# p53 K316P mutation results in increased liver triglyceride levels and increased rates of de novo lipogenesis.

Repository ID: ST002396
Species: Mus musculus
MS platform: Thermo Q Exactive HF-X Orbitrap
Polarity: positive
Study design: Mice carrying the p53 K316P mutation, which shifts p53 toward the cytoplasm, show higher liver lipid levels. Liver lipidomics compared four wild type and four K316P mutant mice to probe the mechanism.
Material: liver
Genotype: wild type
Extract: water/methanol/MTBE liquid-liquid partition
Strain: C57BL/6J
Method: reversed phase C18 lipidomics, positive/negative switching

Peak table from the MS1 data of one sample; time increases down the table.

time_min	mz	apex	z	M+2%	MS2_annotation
1.11	418.1566	4.0e7	1	-
1.13	480.2777	5.3e7	1	3
1.13	258.1100	3.2e7	1	-	C8H21NO6P+
1.15	462.2670	9.7e7	1	2
1.40	453.1673	3.6e7	1	6
1.64	336.2507	4.3e7	1	-	C18H35NNaO3+
1.73	338.2663	3.8e7	1	2
1.97	280.2636	7.1e7	1	2	C18H34NO+
1.97	320.2561	5.8e7	1	2
2.05	318.2405	2.4e8	1	2
2.05	296.2585	1.9e8	1	2	C18H34NO2+
2.05	279.2320	1.1e8	1	2	C18H31O2+
2.31	568.3401	5.6e7	1	6	LPC 22:6, C30H50NO7P [M+H]+
2.48	544.3401	1.2e8	1	6	LPC 20:4, C28H50NO7P [M+H]+
2.56	520.3401	2.0e8	1	5	LPC 18:2, C26H50NO7P [M+H]+
3.36	522.3555	8.1e7	1	6	LPC 18:1, C26H52NO7P [M+H]+
3.39	518.3217	4.4e7	1	5	LPC 16:0, C24H50NO7P [M+Na]+
3.41	496.3395	1.1e9	1	5	LPC 16:0, C24H50NO7P [M+H]+
3.41	991.6719	4.7e7	1	20	C48H101N2O14P2+
3.46	637.3051	6.3e8	1	8
3.46	581.2425	7.6e7	1	6
3.46	659.2869	5.2e7	1	8
3.48	654.3316	4.8e7	1	8
3.53	529.3993	7.4e7	1	5
4.53	256.2635	1.5e8	1	2	Palmitamide, C16H33NO [M+H]+
4.72	524.3712	7.9e8	1	5
4.72	282.2790	7.5e8	1	2
4.72	563.5510	1.4e8	1	8	C36H71N2O2+
4.72	1047.7350	9.8e7	1	20	C52H109N2O14P2+
4.72	265.2526	4.7e7	1	2	C18H33O+
4.98	270.2792	3.2e7	1	2	C17H36NO+
5.96	284.2947	2.2e8	1	2
8.02	778.5383	3.8e7	1	14	PC 36:6, C44H76NO8P [M+H]+
8.10	828.5539	8.2e7	1	16	PC 40:9, C48H78NO8P [M+H]+
8.36	804.5534	5.5e8	1	14	PC 38:7, C46H78NO8P [M+H]+
8.36	826.5353	6.2e7	1	-
8.51	778.5384	1.8e8	1	-	C44H76NO8P [M+H]+
8.51	876.5512	4.3e7	1	15
8.53	854.5693	5.7e8	1	17	C50H81NO8P+
8.53	802.5355	1.3e8	1	-	C44H78NNaO8P+
8.53	1634.1177	4.3e7	1	55
8.55	780.5536	2.1e9	1	13	PC 36:5, C44H78NO8P [M+H]+
8.55	1560.1007	1.1e8	1	48
8.55	1584.0994	7.4e7	1	51
8.60	804.5531	1.2e9	1	-	PC 38:7, C46H78NO8P [M+H]+
8.60	826.5351	1.0e8	1	-
8.60	1608.0986	3.2e7	1	-
8.67	553.3894	9.9e7	1	5
8.69	531.4076	1.7e8	1	4
8.76	830.5692	3.5e9	1	15
8.76	1660.1323	2.0e8	1	54
8.76	852.5509	1.6e8	1	-
8.76	868.5253	3.8e7	1	20
8.78	754.5375	2.2e8	1	14
8.78	768.5532	5.0e7	1	13
8.78	738.5065	4.2e7	1	12	C41H73NO8P+
8.83	762.5063	1.7e8	1	15	PE 38:7, C43H72NO8P [M+H]+
8.83	621.4874	9.4e7	1	-	C41H65O4+
8.83	1610.1162	6.3e7	1	-
8.85	780.5535	1.8e9	1	14
8.85	701.5586	8.1e7	1	10	SM 34:2;O2, C39H77N2O6P [M+H]+
8.85	1560.1008	7.4e7	1	-
8.87	804.5535	4.9e8	1	-	PC 38:7, C46H78NO8P [M+H]+
8.87	802.5354	1.4e8	1	-	C44H78NNaO8P+
8.90	826.5358	4.5e7	1	-
8.92	752.5206	4.5e7	1	-	C40H76NO8P [M+Na]+
8.94	730.5379	6.1e8	1	12	PC 32:2, C40H76NO8P [M+H]+
8.94	856.5848	1.3e8	1	16	C50H83NO8P+
8.94	562.5193	4.1e7	1	-
8.96	788.5223	2.4e8	1	14
8.96	792.5538	2.2e8	1	15	C45H79NO8P+
8.96	647.5031	1.0e8	1	14
8.96	828.5512	8.2e7	1	-
8.99	1598.1190	3.2e7	1	56
8.99	1594.0843	3.2e7	1	48
9.01	806.5691	5.2e9	1	14	C46H81NO8P+
9.01	1612.1318	4.9e8	1	54
9.01	599.5032	1.5e8	1	11
9.03	1562.1158	4.3e8	1	-
9.03	818.5686	7.8e7	1	20	C47H81NO8P+
9.05	1586.1162	1.5e8	1	-
9.07	756.5534	2.5e9	1	12	PC 34:3, C42H78NO8P [M+H]+
9.07	1512.1004	1.4e8	1	45
9.07	625.5187	9.4e7	1	12
9.10	780.5534	2.0e9	1	-	PC 36:5, C44H78NO8P [M+H]+
9.10	1536.1005	2.1e8	1	99
9.10	738.5065	1.4e8	1	11	C41H73NO8P+
9.10	1560.1009	7.8e7	1	-
9.10	597.4877	7.7e7	1	-
9.10	778.5360	5.5e7	1	-	C42H78NO8P [M+Na]+
9.10	802.5348	4.4e7	1	-	C44H78NO8P [M+Na]+
9.12	762.5067	4.9e7	1	-	PE 38:7, C43H72NO8P [M+H]+
9.16	1588.1288	1.1e8	1	-
9.19	782.5690	6.3e9	1	14
9.19	1564.1316	8.1e8	1	49
9.19	804.5515	9.8e7	1	-
9.21	1614.1482	5.8e7	1	48
9.21	601.5188	4.5e7	1	10	C39H70O5 [M+H-H2O]+
9.23	1546.0849	4.7e7	1	44
9.25	768.5535	3.7e8	1	12
9.25	764.5219	2.9e8	1	13	PE 38:6, C43H74NO8P [M+H]+
9.25	623.5031	1.5e8	1	-	C41H67O4+
9.25	689.5586	8.9e7	1	10
9.25	714.5063	6.5e7	1	9	PE 34:3, C39H72NO8P [M+H]+
9.25	573.4876	4.7e7	1	-
9.30	794.5693	2.8e8	1	13	C45H81NO8P+
9.30	575.5034	1.6e8	1	10	C37H67O4+
9.30	738.5070	1.0e8	1	-	PE 36:5, C41H72NO8P [M+H]+
9.30	597.4880	6.1e7	1	-	C39H65O4+
9.32	778.5358	4.3e7	1	-	C42H78NO8P [M+Na]+
9.34	1512.1023	7.8e7	1	50
9.36	1562.1173	4.4e8	1	57
9.39	744.5538	1.0e8	1	11	C41H79NO8P+
9.39	1550.1176	5.1e7	1	51
9.39	740.5214	4.9e7	1	-	PE 36:4, C41H74NO8P [M+H]+
9.41	806.5695	1.2e10	1	15	C46H81NO8P+
9.41	1547.0901	3.6e7	1	-
9.43	1612.1331	2.4e9	1	57
9.47	1638.1480	9.1e8	1	55
9.49	832.5847	2.9e9	1	16	PC 40:7, C48H82NO8P [M+H]+
9.49	1664.1637	1.3e8	1	64
9.49	1576.1321	7.8e7	1	47
9.49	1634.1138	3.2e7	1	76
9.51	828.5510	3.1e8	1	16
9.51	770.5690	2.0e8	1	15	C43H81NO8P+
9.51	854.5661	9.0e7	1	18
9.51	844.5251	5.0e7	1	23
9.51	792.5902	4.6e7	1	-
9.54	858.6001	3.5e8	1	16	C50H84NO8P [M+H]+
9.54	792.5525	1.7e8	1	27	C45H79NO8P+
9.54	570.5472	6.9e7	1	-
9.56	818.5681	3.7e7	1	-
9.56	796.5828	3.4e7	1	-
9.58	706.5378	1.1e8	1	-	C38H77NO8P+
9.58	1570.0839	8.3e7	1	-
9.58	786.5041	5.1e7	1	15
9.60	764.5221	2.6e9	1	13	PE 38:6, C43H74NO8P [M+H]+
9.60	623.5031	1.4e9	1	11
9.60	1528.0380	9.6e8	1	51
9.62	1554.0536	1.6e8	1	57
9.64	1546.0856	3.9e8	1	50
9.66	782.5693	9.8e9	1	-
9.66	1564.1325	2.0e9	1	53
9.66	649.5187	1.3e8	1	-
9.66	1514.1154	7.8e7	1	-
9.69	790.5375	3.4e8	1	-	PE 40:7, C45H76NO8P [M+H]+
9.69	1572.1004	1.5e8	1	53
9.71	1590.1477	7.1e8	1	52
9.73	808.5848	2.9e9	1	14
9.73	703.5743	5.2e8	1	11
9.73	732.5535	2.0e8	1	14
9.73	1616.1636	1.4e8	1	53
9.73	1485.1376	1.1e8	1	49
9.73	1512.1555	3.5e7	-	-
9.75	834.6005	2.5e8	1	14
9.75	836.5434	8.1e7	1	17	C46H78NO10P [M+H]+
9.75	738.6465	5.9e7	1	-
9.75	1461.1371	4.1e7	1	-
9.75	833.5877	3.2e7	-	-
9.77	1540.1324	6.5e8	1	-
9.77	1522.0827	5.0e7	1	-
9.77	1490.1152	4.6e7	1	46
9.79	780.5519	3.9e7	1	-	C42H80NO8P [M+Na]+
9.81	758.5697	1.4e10	1	12	C42H81NO8P+
9.81	1516.1338	4.1e9	1	47
9.81	820.5846	6.4e7	1	-	C47H83NO8P+
9.81	1645.1281	6.2e7	1	74
9.81	904.5912	3.7e7	1	21
9.83	627.5347	3.1e8	1	11
9.83	887.5641	4.4e7	1	18
9.86	1542.1465	7.4e8	1	46
9.88	1498.0863	2.2e8	1	44
9.88	1627.0805	3.7e7	1	49
9.90	740.5223	9.1e8	1	-	PE 36:4, C41H74NO8P [M+H]+
9.90	599.5034	5.1e8	1	10
9.90	1480.0385	2.0e8	1	45
9.90	1524.1011	1.7e8	1	47
9.92	766.5377	1.3e9	1	13	PE 38:5, C43H76NO8P [M+H]+
9.92	625.5190	6.6e8	1	-	C41H69O4+
9.92	1506.0541	3.6e8	1	46
9.92	1532.0693	2.6e8	1	46
9.92	577.5191	9.0e7	1	8	C37H69O4+
9.92	792.5903	4.6e7	1	-	PC O-38:6, C46H82NO7P [M+H]+
9.92	818.6055	4.1e7	1	-	PC O-40:7, C48H84NO7P [M+H]+
9.94	1554.1488	3.2e7	1	-
9.96	808.5847	1.2e9	1	-
9.96	1550.1152	5.7e7	1	39
9.98	1592.1634	1.5e8	1	109
9.98	603.5343	1.1e8	1	7
9.98	792.5526	5.1e7	1	-
10.00	784.5848	6.4e9	1	14
10.00	1568.1628	7.1e8	1	47
10.00	812.5433	1.4e8	1	15	C44H79NO10P+
10.00	748.5274	1.1e8	1	-
10.02	1500.1005	1.2e8	1	46
10.02	766.5747	1.1e8	1	-	C44H81NO7P+
10.02	705.5902	8.1e7	1	9	SM 34:0;O2, C39H81N2O6P [M+H]+
10.02	778.5380	4.9e7	1	-
10.02	1528.0526	4.0e7	1	42
10.02	1537.1942	3.1e7	1	49
10.04	716.5221	8.4e8	1	10	PE 34:2, C39H74NO8P [M+H]+
10.04	575.5032	6.8e8	1	8	C37H67O4+
10.04	1432.0383	1.9e8	1	39
10.04	753.6130	1.9e8	1	11
10.04	720.5537	7.2e7	1	11	C39H79NO8P+
10.04	1527.1196	6.0e7	1	-
10.06	1458.0537	2.1e8	1	43
10.06	1580.1675	8.8e7	1	56
10.06	513.5372	5.3e7	1	-
10.09	796.5845	1.3e9	1	13	C45H83NO8P+
10.09	742.5379	6.9e8	1	12	PE 36:3, C41H76NO8P [M+H]+
10.09	601.5189	5.0e8	1	-	C39H69O4+
10.09	746.5693	2.7e8	1	12
10.09	1484.0674	1.2e8	1	41
10.09	822.6001	7.1e7	1	14	C47H85NO8P+
10.09	1483.0570	5.3e7	-	-
10.09	1556.1707	4.0e7	1	35
10.09	682.5396	3.3e7	1	11
10.11	806.5687	8.9e7	1	-
10.11	1508.0688	6.3e7	1	54
10.13	766.5379	3.4e8	1	-	C43H77NO8P+
10.13	625.5189	2.0e8	1	-	C41H70O5 [M+H-H2O]+
10.13	717.5893	5.7e7	1	7	C40H81N2O6P [M+H]+
10.15	794.6055	5.8e8	1	-	PC O-38:5, C46H84NO7P [M+H]+
10.15	768.5895	4.8e8	1	13	PC O-36:4, C44H82NO7P [M+H]+
10.15	629.5502	1.7e8	1	12
10.17	860.6161	3.0e8	1	17
10.17	1618.1796	1.7e8	1	56
10.17	1593.1679	8.2e7	-	-
10.17	1628.2012	7.5e7	1	61
10.17	1603.1863	7.4e7	1	25
10.17	1600.1332	4.2e7	1	-
10.19	1694.2120	5.3e7	1	54
10.21	834.6012	1.1e10	1	16	C48H85NO8P+
10.21	1668.1961	1.4e9	1	60
10.21	1606.1807	2.1e8	1	53
10.21	856.5829	7.1e7	1	-
10.21	1576.1339	3.6e7	1	-
10.23	772.5851	7.3e8	1	13	C43H82NO8P [M+H]+
10.23	1644.1958	1.1e8	1	56
10.25	768.5530	9.5e7	1	11
10.25	1558.1210	5.6e7	1	58
10.25	570.5473	3.2e7	1	-
10.28	724.5275	3.8e8	1	12	C41H75NO7P+
10.28	754.5380	1.6e8	1	15	C42H77NO8P+
10.28	750.5426	1.5e8	-	-	C43H77NO7P+
10.28	613.5191	9.5e7	1	10	C40H69O4+
10.28	583.5086	4.7e7	1	-	C39H67O3+
10.28	1448.0492	3.1e7	1	-
10.32	663.4540	6.8e8	1	11	Tris(2,4-di-tert-butylphenyl)phosphate, C42H63O4P [M+H]+
10.32	744.5904	2.6e8	1	10
10.32	764.5743	1.5e8	1	22
10.32	607.3915	1.4e8	1	9
10.32	770.6057	8.5e7	1	-
10.32	806.5696	6.8e7	1	-
10.32	551.3288	5.6e7	1	-
10.32	820.5842	5.1e7	1	-	C47H83NO8P+
10.32	495.2662	4.2e7	1	-
10.32	658.5410	3.6e7	1	14
10.32	641.5143	3.3e7	1	12
10.34	828.6116	1.0e8	1	14
10.34	854.6272	6.4e7	1	-
10.34	822.5997	3.3e7	1	-
10.36	818.5694	8.1e7	1	-
10.36	799.6043	7.1e7	1	-
10.36	814.5335	3.6e7	1	-
10.36	677.5500	3.3e7	1	-
10.36	1568.1680	3.2e7	1	-
10.38	734.5694	1.9e9	1	11
10.38	792.5540	1.6e9	1	13
10.38	651.5348	6.4e8	1	12
10.38	1584.1014	2.9e8	1	51
10.38	838.6227	7.5e7	1	-
10.38	1526.1168	6.4e7	1	45
10.40	1544.1647	4.8e8	1	-
10.40	1602.1485	2.3e8	1	61
10.40	1494.1481	2.0e8	1	47
10.40	1552.1327	1.0e8	1	-
10.40	1646.2101	8.4e7	1	57
10.40	1468.1324	6.6e7	1	41
10.45	810.6010	1.1e10	1	14	PC 38:4, C46H84NO8P [M+H]+
10.45	1570.1799	1.6e9	1	-
10.45	1620.1958	1.5e9	1	55
10.47	760.5852	4.8e9	1	12	PC 34:1, C42H82NO8P [M+H]+
10.47	1520.1640	4.4e8	1	48
10.49	832.5825	4.9e7	1	-	C46H84NO8P [M+Na]+
10.51	813.6131	3.5e8	1	6
10.51	731.6060	2.9e8	1	-	SM 36:1;O2, C41H83N2O6P [M+H]+
10.51	617.5139	8.8e7	1	-
10.51	634.5407	6.8e7	1	-
10.51	337.2735	6.5e7	-	-	C21H37O3+
10.51	599.5035	5.2e7	1	-
10.51	818.6064	3.6e7	-	-	PC O-40:7, C48H84NO7P [M+H]+
10.51	1578.1438	3.1e7	1	-
10.54	1596.1952	4.9e8	1	80
10.54	1546.1759	3.1e8	1	49
10.54	1517.2020	4.8e7	-	-
10.56	848.6162	8.0e7	1	15	C49H87NO8P+
10.56	808.5834	7.3e7	1	-
10.58	786.6010	1.5e10	1	14	C44H85NO8P+
10.58	1572.1962	3.3e9	1	52
10.62	1554.1485	5.3e8	1	51
10.62	794.5695	6.9e7	1	18
10.64	1536.1024	2.5e9	1	49
10.64	1562.1162	8.0e7	1	48
10.64	653.5506	4.5e7	1	-
10.66	768.5541	4.0e9	1	13
10.66	627.5350	2.5e9	1	10
10.66	1486.0863	8.0e7	1	-
10.66	341.3051	4.6e7	1	-
10.66	820.6217	4.3e7	1	-	PC O-40:6, C48H86NO7P [M+H]+
10.66	577.5193	4.2e7	1	11
10.69	658.5407	8.1e7	1	15
10.69	796.6207	6.2e7	1	-
10.69	641.5142	5.8e7	1	20	C41H69O5+
10.69	313.2737	5.2e7	-	-	C19H37O3+
10.69	790.5360	5.1e7	1	-
10.69	718.5378	4.7e7	1	13	PE 34:1, C39H76NO8P [M+H]+
10.69	809.6530	4.1e7	-	-
10.69	822.6366	3.2e7	1	-
10.71	836.6164	6.7e8	1	-
10.71	537.5356	6.8e7	1	-
10.73	1598.2109	2.5e8	1	52
10.73	1580.1640	1.3e8	1	53
10.73	834.6005	7.2e7	1	-	C48H85NO8P+
10.73	1622.2104	5.0e7	1	-
10.73	1648.2265	4.7e7	1	82
10.75	812.6167	6.4e9	1	15	C46H87NO8P+
10.75	1624.2263	3.9e8	1	52
10.75	776.5592	1.4e8	1	-	C45H79NO7P+
10.75	806.5697	4.3e7	1	-	C46H81NO8P+
10.77	1512.1018	2.4e8	1	52
10.77	1557.1675	1.5e8	1	17
10.77	794.6066	6.4e7	1	-	PC O-38:5, C46H84NO7P [M+H]+
10.77	1636.2278	5.2e7	1	63
10.77	1520.1041	4.8e7	1	69
10.77	1530.1487	3.9e7	1	50
10.79	744.5543	1.7e9	1	12
10.79	603.5351	1.2e9	1	10
10.79	824.6168	8.4e8	1	16	C47H87NO8P+
10.79	1488.1023	5.5e8	1	46
10.79	748.5854	1.3e8	1	10	C41H82NO8P [M+H]+
10.79	752.5591	1.0e8	1	-
10.79	718.5745	8.0e7	1	-	PC O-32:1, C40H80NO7P [M+H]+
10.79	1496.1065	5.4e7	1	43
10.81	774.6013	3.6e8	1	13
10.81	733.6224	6.1e7	1	11	SM 36:0;O2, C41H85N2O6P [M+H]+
10.81	766.5366	5.4e7	1	-
10.84	888.6484	3.4e7	1	-
10.86	822.6377	4.6e7	1	-
10.86	808.5835	3.6e7	1	-
10.88	746.6058	7.7e8	1	11
10.88	720.5905	5.0e8	1	11
10.88	796.6218	2.7e8	1	11
10.88	745.6216	7.8e7	-	-
10.90	862.6325	1.0e9	1	17	PC 42:6, C50H88NO8P [M+H]+
10.90	794.5698	1.3e8	1	-	C45H81NO8P+
10.90	653.5507	6.5e7	1	-
10.90	884.6146	3.8e7	1	-	C50H88NO8P [M+Na]+
10.92	800.6170	1.6e9	1	14	C45H87NO8P+
10.92	838.6325	7.4e8	1	16
10.92	770.5697	4.6e8	1	14
10.92	629.5507	3.0e8	1	11
10.92	1540.1310	5.7e7	1	45
10.92	822.5984	5.7e7	1	-
10.92	792.5528	3.6e7	1	-
10.94	639.4963	1.3e8	1	11
10.94	634.5409	1.3e8	1	10
10.94	617.5145	1.1e8	1	9
10.94	1456.8903	1.1e8	1	37
10.94	660.5565	5.4e7	1	11	C41H74NO5+
10.94	536.6135	5.1e7	1	8
10.94	665.5123	5.0e7	1	11
10.94	643.5301	4.3e7	1	11
10.94	766.6114	4.1e7	1	-
10.94	1478.8724	4.1e7	1	41
10.94	361.2740	3.9e7	1	-
10.97	782.5704	2.6e8	1	-
10.97	641.5511	1.2e8	1	11
10.97	778.5754	7.9e7	1	-	C45H81NO7P+
10.97	1522.1220	4.7e7	1	46
10.99	752.5600	4.8e8	1	13
10.99	758.5700	1.0e8	1	-	PC 34:2, C42H80NO8P [M+H]+
10.99	774.5422	4.1e7	1	-
10.99	1504.1136	4.1e7	1	53
10.99	1534.1237	3.5e7	1	-
11.01	772.6224	2.9e8	1	12	PC O-36:2, C44H86NO7P [M+H]+
11.03	856.6438	5.5e7	1	15
11.03	702.5438	3.2e7	1	-
11.06	826.6324	1.2e8	1	15
11.06	865.6502	8.6e7	1	-
11.08	575.5037	4.9e8	1	9
11.08	610.5409	2.8e8	1	11
11.08	615.4964	2.8e8	1	9
11.08	313.2737	2.3e8	1	2	C19H37O3+
11.08	641.5120	1.2e8	1	-
11.08	820.5854	1.0e8	1	-
11.08	679.5664	4.7e7	1	-
11.08	631.4699	3.7e7	1	15
11.10	838.6325	1.8e9	1	15
